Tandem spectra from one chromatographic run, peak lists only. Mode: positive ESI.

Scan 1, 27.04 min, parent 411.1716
strong (>30%): 369.121
medium (5-30%): 327.018 370.092

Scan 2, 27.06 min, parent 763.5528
strong (>30%): 569.780 676.656 695.194 704.649 717.282 727.605
medium (5-30%): 397.122 476.071 658.449 674.495

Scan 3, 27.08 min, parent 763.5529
strong (>30%): 495.198 508.218 644.443 670.563 678.517 685.366 704.514 705.214 716.174 727.173

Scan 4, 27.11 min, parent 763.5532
strong (>30%): 322.782 520.279 559.592 638.431 678.947 680.722 716.777 717.441 718.194 726.705

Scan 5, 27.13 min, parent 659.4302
strong (>30%): 581.492
medium (5-30%): 233.225 353.240 355.136 383.312 450.225 517.469 601.383 612.033 623.426

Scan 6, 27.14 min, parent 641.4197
strong (>30%): 355.261 411.210 471.187 563.366 581.327
medium (5-30%): 263.130 351.291 383.325 489.458 549.107

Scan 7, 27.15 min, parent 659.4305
strong (>30%): 581.302
medium (5-30%): 275.195 353.312 354.940 377.302 411.268 549.285 563.344 612.711 623.184

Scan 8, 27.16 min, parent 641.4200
strong (>30%): 263.159 355.285 411.177 471.008 563.278 581.356
medium (5-30%): 383.301 429.326 489.276 549.294

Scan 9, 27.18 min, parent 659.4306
strong (>30%): 563.446 581.378
medium (5-30%): 355.092 359.117 411.161 429.331 567.288 580.679 599.494 623.545

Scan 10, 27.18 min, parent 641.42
strong (>30%): 411.318 563.211 581.371
medium (5-30%): 215.100 263.104 275.252 355.187 429.378 471.215 549.362

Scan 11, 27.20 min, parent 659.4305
strong (>30%): 581.255 623.451
medium (5-30%): 223.193 263.179 355.168 411.142 563.386 612.262 612.929 622.800

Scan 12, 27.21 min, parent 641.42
strong (>30%): 411.185 549.150 563.261 581.351
medium (5-30%): 263.236 275.095 319.219 355.036 409.225 471.340

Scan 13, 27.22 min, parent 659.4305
strong (>30%): 260.996 581.577 612.916
medium (5-30%): 471.054 476.154 522.736 526.474 563.552 601.574 622.995

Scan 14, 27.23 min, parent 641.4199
strong (>30%): 209.129 221.244 275.069 355.166 411.213 471.101 549.336 581.300 604.130
medium (5-30%): 287.244

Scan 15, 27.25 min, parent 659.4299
strong (>30%): 355.377 563.347 591.827 612.838 613.568
medium (5-30%): 275.142 337.286 338.957 463.412 520.946

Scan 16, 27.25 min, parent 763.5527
strong (>30%): 408.458 482.263 566.971 684.873 695.310 704.270 706.252 716.945 717.873 726.876

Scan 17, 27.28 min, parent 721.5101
strong (>30%): 343.017 469.078 595.304 596.300
medium (5-30%): 344.112 470.203 675.374
weak (<5%): 652.374 685.444

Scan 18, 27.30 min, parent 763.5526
strong (>30%): 283.870 489.360 505.464 558.725 619.205 637.424 695.106 716.791 726.966
medium (5-30%): 698.610

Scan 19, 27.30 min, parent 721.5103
strong (>30%): 343.064 469.199 595.268 596.222
medium (5-30%): 344.194 414.235 470.275 663.334
weak (<5%): 594.329 682.968

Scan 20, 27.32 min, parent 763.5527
strong (>30%): 489.093 515.434 636.801 690.716 694.793 705.622 717.072 726.552
medium (5-30%): 648.387 664.212

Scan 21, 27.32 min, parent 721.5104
strong (>30%): 343.071 469.131 595.225
medium (5-30%): 344.103 470.123 596.294 674.033 685.263
weak (<5%): 675.006 675.807

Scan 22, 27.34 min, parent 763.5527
strong (>30%): 326.990 489.268 565.199 675.324 693.486 703.780 716.609 717.128 718.024 727.468

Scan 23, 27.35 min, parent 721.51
strong (>30%): 343.044 469.150 595.267 596.217
medium (5-30%): 470.066 594.273 627.833 674.912 676.078 685.527

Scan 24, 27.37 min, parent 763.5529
strong (>30%): 396.988 515.293 556.608 604.372 650.079 677.879 678.884 694.797 696.161 728.467

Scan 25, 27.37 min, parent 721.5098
strong (>30%): 343.014 469.185 595.245
medium (5-30%): 344.166 470.145 594.391 596.245 674.965
weak (<5%): 542.561 585.109

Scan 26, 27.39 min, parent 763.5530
strong (>30%): 578.671 620.229 626.856 627.786 694.928 704.472 716.460 717.560
medium (5-30%): 624.222 661.403

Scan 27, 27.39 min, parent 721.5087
strong (>30%): 469.138 595.299
medium (5-30%): 343.049 344.220 470.292 596.395 651.884
weak (<5%): 594.538 675.138

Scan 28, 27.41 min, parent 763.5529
strong (>30%): 413.003 548.470 558.756 682.942 695.350 704.617 716.955
medium (5-30%): 578.921 626.418 732.691

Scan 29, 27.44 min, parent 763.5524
strong (>30%): 493.070 626.437 636.161 694.711 695.623 705.665 708.686 716.063 716.743 727.504

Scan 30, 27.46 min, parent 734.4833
strong (>30%): 305.169 555.293
medium (5-30%): 307.154 445.388 463.174 537.347 699.182
weak (<5%): 309.252

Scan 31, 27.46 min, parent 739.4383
strong (>30%): 489.188 491.213
medium (5-30%): 490.209 492.234

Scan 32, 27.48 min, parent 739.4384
strong (>30%): 489.266 491.246
medium (5-30%): 490.225 492.210

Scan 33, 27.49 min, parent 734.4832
strong (>30%): 305.152 537.365 555.387
medium (5-30%): 307.203 445.268 463.326 699.392
weak (<5%): 231.117 467.222

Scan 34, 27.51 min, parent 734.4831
strong (>30%): 305.137 537.337 555.374
medium (5-30%): 307.215 445.306 463.261 467.412 699.226
weak (<5%): 481.008

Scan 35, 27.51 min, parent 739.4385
strong (>30%): 489.259 491.286
medium (5-30%): 490.199 492.273

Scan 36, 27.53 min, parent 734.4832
strong (>30%): 305.213 555.277
medium (5-30%): 307.278 343.227 375.255 457.447 463.303 471.319 537.315 699.367

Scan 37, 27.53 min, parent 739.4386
strong (>30%): 489.171 490.263 491.325
medium (5-30%): 492.274

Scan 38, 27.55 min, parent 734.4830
strong (>30%): 305.180 307.258 555.299
medium (5-30%): 321.243 463.408 537.576 579.948 607.499 665.399 699.281

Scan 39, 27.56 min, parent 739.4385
strong (>30%): 489.188 491.229
medium (5-30%): 490.216 492.298 680.840

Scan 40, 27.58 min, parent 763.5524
strong (>30%): 382.119 647.514 704.075 705.552 717.064 717.963 721.868 726.969
medium (5-30%): 549.125 565.584

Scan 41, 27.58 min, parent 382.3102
strong (>30%): 300.162
medium (5-30%): 117.054 131.117 159.089 173.110 185.098 223.107 255.163 301.293 382.307

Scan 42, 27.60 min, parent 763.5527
strong (>30%): 583.314 607.480 616.976 694.688 708.336 716.326 716.951 720.170 725.118 728.062

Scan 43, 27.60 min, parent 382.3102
strong (>30%): 300.187
medium (5-30%): 117.000 131.159 143.161 159.123 173.035 185.140 223.278 254.993 301.267

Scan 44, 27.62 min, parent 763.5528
strong (>30%): 492.576 577.349 595.596 637.577 646.919 659.342 694.423 695.752 708.612 721.944

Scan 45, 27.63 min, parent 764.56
strong (>30%): 385.241 576.157 648.003 679.898 695.845 703.506 705.581 718.563 727.598 728.826

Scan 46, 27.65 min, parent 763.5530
strong (>30%): 511.084 627.189 633.635 681.517 695.499 702.568 716.826 717.615
medium (5-30%): 500.868 686.542

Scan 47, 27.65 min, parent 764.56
strong (>30%): 491.272 696.088 705.343 717.798 727.929
medium (5-30%): 605.413 643.564 673.241 696.897 729.599

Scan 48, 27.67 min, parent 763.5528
strong (>30%): 420.158 444.739 579.286 626.788 636.483 677.256 695.964 705.383 716.737 727.416

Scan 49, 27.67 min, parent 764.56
strong (>30%): 404.438 489.411 517.217 586.186 628.885 638.822 701.329 710.638 717.496
medium (5-30%): 462.562

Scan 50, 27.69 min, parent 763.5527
strong (>30%): 449.073 544.243 560.310 627.766 655.826 696.500 705.159 717.384 722.726
medium (5-30%): 430.982

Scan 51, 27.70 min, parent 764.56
strong (>30%): 489.356 517.291 628.168
medium (5-30%): 656.365 665.224 690.058 696.542 700.479 705.390 717.962

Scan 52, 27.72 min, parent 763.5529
strong (>30%): 529.276 579.930 627.560 693.240 694.393 704.419 717.530 724.887 726.705 744.981

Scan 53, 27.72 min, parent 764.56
strong (>30%): 489.263 517.366
medium (5-30%): 504.960 585.284 694.233 703.832 705.039 706.061 718.294 735.632

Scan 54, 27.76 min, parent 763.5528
strong (>30%): 446.017 564.353 634.034 702.460 716.695
medium (5-30%): 330.097 412.866 549.316 648.552 694.412

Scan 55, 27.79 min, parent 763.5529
strong (>30%): 480.855 491.210 520.247 532.216 584.464 698.709 703.418 716.802 718.728 733.932

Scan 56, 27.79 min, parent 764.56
strong (>30%): 489.212 517.385
medium (5-30%): 422.260 491.193 648.955 655.640 677.342 706.615 717.125 718.087

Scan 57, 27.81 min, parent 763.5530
strong (>30%): 694.747 716.468 721.983
medium (5-30%): 335.398 583.739 595.745 626.787 673.641 719.238 728.001

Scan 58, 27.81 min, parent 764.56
strong (>30%): 489.125 517.281
medium (5-30%): 491.121 515.299 575.303 655.238 657.363 705.198 706.151 718.964

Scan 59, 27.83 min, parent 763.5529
strong (>30%): 437.287 626.770 637.392 677.948 679.264 695.408 695.969 699.251 716.985 717.893

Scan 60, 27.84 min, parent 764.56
strong (>30%): 489.231 515.163 517.206
medium (5-30%): 394.705 463.341 491.444 517.741 564.615 705.777 729.301

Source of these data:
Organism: Thalassiosira pseudonana
Acquired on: Thermo Scientific LTQ FT Ultra
Study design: The study characterizes dissolved organic matter produced by the diatom Thalassiosira pseudonana using untargeted metabolomics. It profiles both intracellular (endo) and extracellular (exo) metabolites.
Sample: method: reverse phase LC, LTQ FT Ultra, ESI positive; extract: 90:10 water:acetonitrile
Project: MetaboLights MTBLS144 - GNPS Dissolved organic matter produced by Thalassiosira pseudonana
